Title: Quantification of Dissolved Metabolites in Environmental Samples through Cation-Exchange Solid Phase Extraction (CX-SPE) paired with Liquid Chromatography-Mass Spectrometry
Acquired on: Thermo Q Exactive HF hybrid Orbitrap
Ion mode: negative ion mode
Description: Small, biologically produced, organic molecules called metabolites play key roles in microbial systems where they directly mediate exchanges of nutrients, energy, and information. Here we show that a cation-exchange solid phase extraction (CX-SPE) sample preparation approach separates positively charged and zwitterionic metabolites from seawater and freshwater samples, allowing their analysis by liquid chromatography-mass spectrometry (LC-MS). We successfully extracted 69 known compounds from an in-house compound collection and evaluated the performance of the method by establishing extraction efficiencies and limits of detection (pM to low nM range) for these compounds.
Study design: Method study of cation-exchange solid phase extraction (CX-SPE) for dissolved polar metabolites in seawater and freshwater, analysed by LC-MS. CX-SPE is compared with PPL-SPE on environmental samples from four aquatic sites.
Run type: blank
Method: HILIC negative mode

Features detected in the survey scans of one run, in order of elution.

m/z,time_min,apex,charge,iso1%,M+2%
220.084,16.90,4.0e4,-,-,-
170.046,16.90,3.9e4,-,-,-
153.066,16.90,3.9e4,-,-,-
90.009,16.92,2.9e5,-,-,-
124.051,16.92,2.7e5,-,-,-
133.040,16.92,1.3e5,-,-,-
76.003,16.92,8.5e4,-,-,-
104.024,16.92,6.8e4,-,-,-
196.062,16.92,6.7e4,-,-,-
159.030,16.92,6.1e4,-,-,-
123.030,16.92,4.6e4,-,-,-
155.045,16.92,4.1e4,-,-,-
189.041,16.92,4.0e4,-,-,-
223.073,16.92,4.0e4,-,-,-
141.030,16.92,3.9e4,-,-,-
139.006,16.93,8.2e4,-,-,-
61.027,16.93,6.6e4,-,-,-
260.929,16.93,4.2e4,-,-,-
204.913,16.95,8.4e4,-,-,-
242.176,16.95,4.9e4,-,-,-
184.991,16.95,4.9e4,-,-,-
133.059,16.97,8.4e4,-,-,-
426.860,16.97,4.5e4,-,-,-
242.105,16.97,4.2e4,-,-,-
214.081,17.00,2.3e5,-,-,-
212.133,17.02,5.9e4,-,-,-
87.044,17.05,1.5e5,-,-,-
196.903,17.07,4.1e4,-,-,-
138.987,17.07,3.9e4,-,-,-
61.010,17.08,3.9e4,-,-,-
61.996,17.10,3.0e5,-,-,-
61.001,17.12,1.5e5,-,-,-
111.019,17.15,1.7e5,-,-,-
96.976,17.16,3.2e5,-,-,-
61.017,17.18,6.8e4,-,-,-
143.915,17.18,5.5e4,-,-,-
219.175,17.20,4.5e4,-,-,-
215.010,17.23,4.0e4,-,-,-
111.008,17.25,4.0e4,-,-,-
61.002,17.33,1.8e5,-,-,-
